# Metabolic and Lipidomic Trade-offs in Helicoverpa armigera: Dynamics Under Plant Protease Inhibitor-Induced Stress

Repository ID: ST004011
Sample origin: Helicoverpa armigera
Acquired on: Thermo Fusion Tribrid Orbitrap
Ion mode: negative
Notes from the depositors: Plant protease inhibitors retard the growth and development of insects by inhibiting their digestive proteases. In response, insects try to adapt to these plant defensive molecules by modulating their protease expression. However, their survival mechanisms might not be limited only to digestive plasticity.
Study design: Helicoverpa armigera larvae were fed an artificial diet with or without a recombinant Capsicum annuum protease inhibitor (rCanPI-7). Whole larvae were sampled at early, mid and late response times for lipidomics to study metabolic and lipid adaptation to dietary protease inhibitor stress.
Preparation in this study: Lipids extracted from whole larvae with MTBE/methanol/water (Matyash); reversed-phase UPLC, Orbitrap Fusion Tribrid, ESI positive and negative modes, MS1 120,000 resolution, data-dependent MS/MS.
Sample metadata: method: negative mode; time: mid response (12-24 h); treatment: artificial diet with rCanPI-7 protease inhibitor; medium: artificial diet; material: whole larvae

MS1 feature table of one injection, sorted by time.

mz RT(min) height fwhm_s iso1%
336.8590 0.07 2.0e5 6 -
394.8909 0.10 3.5e5 22 8
472.8338 0.10 2.2e5 8 -
326.9035 0.11 1.6e5 19 -
452.9231 0.41 1.9e5 21 -
588.8982 0.46 1.1e5 21 12
384.9355 0.47 1.9e5 21 7
520.9105 0.47 1.4e5 21 -
378.9186 0.50 9.3e4 22 -
402.6825 0.55 2.1e5 5 -
400.6818 0.55 1.8e5 5 -
553.1555 0.55 1.0e5 6 -
370.9754 0.58 3.8e6 6 -
441.0065 0.58 2.9e6 5 15
347.9954 0.58 9.7e5 6 -
279.0395 0.58 9.2e5 6 10
391.1021 0.58 5.8e5 6 17
380.7149 0.58 4.4e5 5 -
376.0894 0.58 4.4e5 6 -
377.0863 0.58 3.5e5 6 -
360.7145 0.58 3.4e5 8 -
362.7146 0.58 3.2e5 8 -
256.0599 0.58 2.6e5 6 -
563.1845 0.58 1.5e5 9 21
549.1689 0.58 1.5e5 9 20
277.0571 0.58 1.2e5 6 -
379.0835 0.58 1.1e5 6 -
427.0872 0.61 4.7e6 7 18
349.0706 0.61 4.2e6 7 16
401.1311 0.61 1.1e6 8 16
357.0571 0.61 1.0e6 7 -
302.1019 0.61 7.4e5 9 10
387.1154 0.61 3.3e5 8 15
417.1052 0.61 3.3e5 7 -
431.1206 0.61 2.7e5 7 22
438.2007 0.61 2.6e5 8 20
334.0765 0.61 2.6e5 7 -
242.0806 0.61 1.7e5 9 -
267.0742 0.61 1.4e5 9 -
443.0817 0.61 1.4e5 7 -
341.1098 0.61 1.3e5 8 -
292.0730 0.61 1.3e5 7 -
355.1259 0.61 1.2e5 8 -
491.1424 0.61 1.1e5 11 -
293.0498 0.61 1.0e5 7 -
521.1530 0.61 9.4e4 10 -
264.0288 0.64 1.1e6 9 12
329.0886 0.64 6.2e5 11 15
459.1636 0.64 5.8e5 11 20
289.0686 0.64 4.3e5 11 10
243.0629 0.64 3.9e5 11 8
254.0000 0.64 3.0e5 7 -
442.1368 0.64 2.0e5 7 21
399.0977 0.64 2.0e5 7 -
364.0921 0.64 1.9e5 7 -
461.1318 0.64 1.6e5 11 21
485.0932 0.64 1.4e5 7 -
266.0890 0.64 1.4e5 9 -
362.1202 0.64 1.2e5 5 -
263.0391 0.64 1.2e5 7 -
255.9972 0.64 1.2e5 7 -
318.1179 0.64 1.2e5 9 -
389.1325 0.64 1.1e5 7 -
386.0636 0.64 1.1e5 7 -
447.1158 0.64 9.9e4 9 -
359.0998 0.67 1.8e7 11 16
432.1524 0.67 8.4e5 9 22
478.1735 0.67 4.1e5 7 24
443.0612 0.67 2.8e5 7 16
313.0939 0.67 2.7e5 11 13
444.1889 0.67 2.5e5 7 21
418.1368 0.67 2.3e5 11 -
296.8832 0.67 2.2e5 7 -
287.0449 0.67 2.2e5 7 -
229.0239 0.67 1.7e5 7 -
333.0948 0.67 1.5e5 11 -
380.8448 0.67 1.5e5 5 -
396.9473 0.67 1.3e5 7 -
431.9521 0.67 1.2e5 7 -
312.9856 0.67 1.2e5 7 -
527.0232 0.67 9.9e4 7 -
403.1257 0.70 2.1e6 11 19
436.1262 0.70 1.2e5 9 20
421.1378 0.70 1.0e5 13 22
393.1777 0.73 2.7e5 11 18
481.1365 0.73 1.3e5 7 -
433.1364 0.73 9.7e4 13 -
514.2856 0.76 1.2e6 9 30
343.2132 0.76 4.0e5 16 20
468.1634 0.76 2.7e5 9 21
335.0779 0.76 2.1e5 7 -
449.1313 0.76 1.8e5 16 20
361.1501 0.76 1.0e5 11 -
301.0724 0.79 6.0e6 9 17
439.2823 0.79 2.6e5 16 24
273.1713 0.79 2.6e5 13 14
377.1824 0.79 2.0e5 9 19
391.1900 0.79 1.6e5 11 19
341.1975 0.79 1.1e5 14 -
393.2055 0.82 3.0e5 9 20
347.2444 0.82 2.0e5 9 18
275.9977 0.82 1.4e5 11 11
987.5196 0.82 1.3e5 11 51
449.2765 0.82 1.2e5 13 22
596.3221 0.82 1.2e5 11 33
325.2030 0.85 6.1e5 18 18
301.2019 0.85 9.7e4 16 19
441.2978 0.88 6.7e5 13 25
345.2287 0.88 5.3e5 14 19
413.1954 0.88 2.1e5 13 22
267.0668 0.88 1.2e5 9 18
447.1352 0.88 1.0e5 11 20
329.2339 0.91 1.1e7 14 19
331.2481 0.91 2.2e6 11 19
327.2188 0.91 1.8e6 20 17
464.3025 0.91 1.1e6 11 28
498.2905 0.91 6.4e5 11 32
659.4758 0.91 1.4e5 9 38
421.2715 0.91 1.1e5 25 -
423.2872 0.94 1.5e6 12 25
255.1606 0.94 3.1e5 12 14
397.2213 0.94 1.8e5 16 19
399.2870 0.94 1.4e5 11 21
307.1920 0.94 9.3e4 25 21
283.0616 0.97 7.0e5 9 17
257.1762 0.97 4.5e5 12 17
475.2920 0.97 2.0e5 11 24
452.3024 1.00 1.1e5 9 23
492.2739 1.02 2.1e5 12 24
578.3109 1.02 2.1e5 12 31
443.3132 1.02 1.4e5 9 22
490.2583 1.02 1.3e5 14 28
580.3266 1.05 3.2e5 12 30
431.2655 1.05 2.4e5 16 28
534.2285 1.05 2.1e5 9 34
420.2510 1.05 1.5e5 9 23
471.0625 1.05 1.4e5 11 23
283.1918 1.05 1.4e5 18 19
425.3026 1.08 3.1e5 12 25
393.2289 1.08 2.2e5 11 22
377.2102 1.08 1.5e5 14 21
375.0528 1.08 1.1e5 11 -
329.0478 1.08 9.9e4 9 -
395.2443 1.11 1.8e6 9 24
285.2075 1.11 2.5e5 16 16
441.2499 1.11 1.9e5 11 30
429.2499 1.11 1.4e5 12 24
433.2811 1.14 3.5e5 11 23
431.2211 1.14 2.7e5 11 24
293.1762 1.14 2.0e5 25 20
259.1918 1.14 1.2e5 11 15
463.2708 1.20 1.2e5 12 29
287.2231 1.20 1.1e5 19 16
311.2236 1.23 7.1e6 21 19
431.1845 1.23 8.3e5 11 23
448.3074 1.23 4.5e5 11 28
327.2292 1.23 3.2e5 11 18
379.2107 1.23 2.5e5 21 24
453.2863 1.23 2.3e5 9 25
407.2807 1.23 1.4e5 9 29
421.1558 1.23 1.3e5 9 21
593.2743 1.26 2.3e6 15 30
423.2870 1.26 1.8e6 14 25
265.1483 1.26 6.1e5 14 12
617.2742 1.26 3.5e5 15 30
459.2970 1.26 9.8e4 14 24
518.2531 1.37 1.1e6 17 28
297.1533 1.37 1.0e6 12 17
542.2533 1.37 2.6e5 15 36
625.4699 1.37 1.3e5 10 40
661.2772 1.37 9.9e4 24 28
313.2303 1.37 9.8e4 14 24
313.2387 1.40 1.7e7 12 20
381.2263 1.40 5.6e5 14 21
627.4853 1.40 4.7e5 10 40
390.2403 1.40 2.8e5 12 23
349.2155 1.40 1.9e5 14 19
649.4676 1.40 1.5e5 12 39
353.2449 1.40 1.3e5 15 20
309.2081 1.43 7.3e5 15 17
505.2580 1.43 2.0e5 14 27
449.2139 1.43 1.7e5 15 23
550.2236 1.43 1.2e5 14 32
313.2497 1.43 1.0e5 10 -
415.2706 1.52 2.3e5 12 25
341.2448 1.52 9.6e4 11 17
536.3001 1.55 1.9e5 12 29
494.2531 1.55 1.5e5 14 25
309.1749 1.58 1.1e5 12 14
425.3026 1.61 7.0e5 12 25
293.2126 1.61 3.5e5 12 19
663.2776 1.61 2.7e5 9 33
731.2651 1.61 9.8e4 7 33
595.2903 1.63 7.8e6 19 30
379.2607 1.63 1.1e5 11 23
586.3164 1.66 1.6e5 16 31
498.2635 1.69 3.4e5 18 25
474.2638 1.72 1.7e7 18 26
562.3164 1.72 7.7e6 16 29
520.2691 1.72 7.7e6 21 26
311.1693 1.72 1.7e6 18 18
476.2780 1.72 1.2e6 14 27
542.2510 1.72 7.1e5 25 26
630.3037 1.72 2.4e5 19 31
991.5814 1.72 2.0e5 12 51
995.5400 1.72 1.7e5 16 47
949.5345 1.75 2.2e5 16 47
474.2440 1.75 1.2e5 18 26
315.2544 1.81 3.9e6 12 20
512.3003 1.81 4.7e5 16 23
474.2562 1.81 3.2e5 18 17
790.5260 1.81 1.9e5 11 49
351.2313 1.81 1.0e5 11 22
405.2765 1.84 7.8e5 12 26
485.0693 1.84 2.6e5 12 15
610.2384 1.84 2.3e5 26 24
534.2847 1.84 1.8e5 14 32
355.2607 1.87 2.0e6 14 20
507.2735 1.87 1.3e6 14 27
550.3161 1.87 9.4e4 14 35
504.2741 1.93 1.7e5 16 25
367.2606 1.96 3.0e5 14 21
518.2900 1.96 1.6e5 14 26
538.3157 2.02 1.2e6 14 27
450.2631 2.02 4.1e5 16 24
293.1800 2.02 1.9e5 14 14
606.3043 2.02 9.5e4 14 29
295.2281 2.05 3.6e6 14 19
571.2895 2.05 4.2e5 14 31
363.2156 2.05 1.9e5 12 23
431.2031 2.05 9.4e4 12 20
293.2127 2.11 6.3e5 16 20
452.2787 2.11 5.2e5 12 23
325.1845 2.14 1.5e6 12 19
381.2763 2.14 5.7e5 12 24
496.2687 2.14 2.0e5 11 27
433.2367 2.14 2.0e5 14 22
476.2771 2.20 3.0e6 7 -
700.3073 2.22 1.6e5 7 -
632.3200 2.25 9.2e5 35 31
1151.6548 2.25 1.4e5 16 67
564.2953 2.25 1.3e5 16 37
564.3236 2.28 1.1e6 16 -
554.3048 2.28 2.6e5 25 24
476.3014 2.28 1.9e5 26 18
564.3636 2.28 1.5e5 28 27
476.3072 2.28 1.2e5 21 -
564.3345 2.31 7.3e7 18 -
476.2810 2.31 6.0e7 23 25
565.3310 2.31 2.1e7 18 20
995.6145 2.31 3.6e6 12 55
1083.6667 2.31 2.5e6 11 59
953.5676 2.31 1.2e6 16 49
597.3065 2.31 1.1e6 28 31
504.3111 2.31 5.7e5 14 26
1063.6023 2.31 2.0e5 32 55
526.3165 2.31 1.7e5 14 25
279.2338 2.31 1.4e5 19 19
588.3077 2.31 1.2e5 18 28
477.2595 2.31 1.2e5 21 -
476.2550 2.34 1.3e5 25 30
369.2770 2.40 1.6e5 25 24
522.2853 2.43 1.7e6 32 28
297.2443 2.46 1.1e6 27 19
884.5809 2.46 9.2e5 12 53
926.6282 2.46 3.5e5 14 59
815.5940 2.46 2.5e5 11 48
893.5853 2.46 1.0e5 11 56
407.2931 2.49 1.2e7 16 26
485.2831 2.49 2.4e6 32 31
596.3361 2.49 9.9e4 16 44
443.2695 2.49 9.8e4 14 24
552.3327 2.58 1.2e5 14 29
975.5494 2.58 1.0e5 30 45
509.2893 2.64 3.0e5 19 28
544.2673 2.67 6.5e5 41 26
612.2542 2.70 2.1e5 25 28
700.3071 2.70 1.8e5 27 33
475.2826 2.70 1.0e5 25 -
339.2003 2.81 4.1e5 25 20
680.2418 2.81 1.0e5 21 29
561.3296 2.84 2.3e5 14 26
366.2653 2.87 1.5e5 14 23
372.2758 2.93 1.6e5 14 21
540.3319 2.99 9.1e6 14 28
608.3189 2.99 5.9e5 16 29
744.2942 2.99 1.4e5 16 32
676.3064 3.02 2.5e5 16 33
435.2522 3.14 1.0e5 30 21
383.2919 3.17 3.5e6 16 23
451.2793 3.17 2.6e5 11 -
519.2667 3.17 1.1e5 9 -
702.3224 3.26 3.0e5 44 30
634.3349 3.29 9.5e5 35 30
556.3194 3.29 1.7e5 21 31
1155.6844 3.29 1.2e5 16 62
566.3489 3.31 3.0e7 16 30
452.2792 3.31 1.0e6 19 24
1087.6968 3.31 5.8e5 14 61
506.3262 3.31 2.0e5 16 26
1061.6815 3.31 1.1e5 14 58
999.6445 3.34 6.5e5 14 53
566.3755 3.34 1.4e5 14 14
478.3162 3.34 1.4e5 14 11
478.2731 3.34 1.1e5 12 26
973.6293 3.34 1.1e5 14 55
478.2955 3.37 2.1e7 18 25
957.5977 3.37 1.9e5 14 49
1067.6321 3.37 1.4e5 18 56
478.2876 3.40 2.9e5 14 -
478.2799 3.40 1.3e5 14 21
546.2823 3.46 5.7e5 39 25
336.2550 3.46 1.6e5 16 20
299.2595 3.46 1.1e5 34 20
470.3497 3.52 1.6e5 14 29
409.3076 3.55 4.2e6 18 25
477.2970 3.55 1.9e5 18 -
592.3626 3.73 2.6e5 16 28
770.3098 3.76 1.3e5 39 38
614.2696 3.79 2.2e5 41 26
682.2571 3.79 1.1e5 39 28
368.2807 3.81 9.6e4 26 29
554.3468 3.87 3.1e5 18 29
447.0922 3.90 2.3e5 14 12
269.2124 3.93 2.9e5 26 18
495.2424 3.93 1.2e5 19 28
563.3442 4.05 1.9e5 16 28
529.2809 4.11 1.4e5 19 31
485.2828 4.34 2.9e5 33 33
399.2753 4.36 5.9e5 15 25
389.2466 4.36 5.1e5 18 22
377.1426 4.67 1.1e5 16 12
277.2174 4.69 9.8e4 22 20
621.3284 4.78 4.3e5 14 36
653.4066 4.78 2.0e5 12 44
568.3625 4.84 1.1e6 15 31
636.3501 4.87 1.2e5 16 29
691.3991 4.90 6.4e5 16 43
769.4153 4.90 1.3e5 16 46
271.2281 4.96 7.7e5 24 17
815.4053 4.96 2.1e5 18 54
701.4279 4.99 1.9e6 16 45
655.4223 4.99 7.7e5 16 44
681.2971 4.99 3.8e5 13 38
795.2744 4.99 2.9e5 14 53
718.4179 4.99 1.7e5 16 40
411.3231 5.02 1.1e5 16 24
327.1271 5.05 3.6e5 16 9
449.3123 5.05 1.7e5 13 28
554.3285 5.05 1.1e5 13 38
472.3647 5.05 1.0e5 16 30
378.3016 5.08 2.2e5 14 24
497.2582 5.14 3.3e5 14 27
480.3098 5.20 8.2e5 14 25
568.3625 5.26 9.1e5 16 30
623.3807 5.26 7.3e5 16 38
613.3520 5.26 1.3e5 14 34
636.3501 5.26 9.4e4 16 37
426.3017 5.29 1.5e5 14 28
297.2436 5.32 3.8e5 32 19
585.3584 5.35 1.1e6 14 33
575.3296 5.38 5.3e5 14 32
699.3359 5.38 2.6e5 14 42
602.3487 5.38 1.3e5 14 30
539.3529 5.38 1.3e5 14 34
463.2892 5.55 1.1e5 14 32
582.8812 5.55 1.1e5 182 12
365.2465 5.55 9.7e4 12 17
375.2754 5.61 1.8e5 18 21
401.2910 5.64 7.5e5 21 22
656.8857 5.64 1.4e5 131 12
597.3288 5.70 1.7e5 16 33
513.3590 5.73 8.5e5 16 35
581.3467 5.76 1.3e5 16 36
391.2624 5.82 1.3e6 21 23
392.3172 5.82 5.6e5 20 26
520.9105 5.85 4.0e5 169 10
635.5263 5.85 2.8e5 13 41
378.9185 5.85 1.7e5 193 8
446.9061 5.85 1.6e5 189 9
514.8935 5.85 1.5e5 189 -
310.9311 5.85 1.0e5 157 -
279.2331 5.88 2.2e6 20 20
379.1584 5.88 7.3e5 23 16
452.9230 5.88 5.6e5 143 8
384.9355 5.88 5.0e5 140 7
316.9480 5.88 5.0e5 140 6
248.9606 5.88 3.0e5 140 4
621.4378 5.88 2.4e5 37 40
293.1760 5.91 6.8e5 43 19
424.1562 5.91 1.5e5 20 24
464.3149 5.97 4.5e5 14 25
623.3442 5.97 3.0e5 14 38
605.4429 5.97 2.5e5 47 41
658.3914 6.00 1.4e5 21 47
299.2592 6.03 1.5e5 14 18
466.3304 6.09 1.6e5 16 26
509.3308 6.27 2.0e5 19 35
561.3582 6.40 2.3e5 14 29
675.3357 6.40 1.1e5 12 36
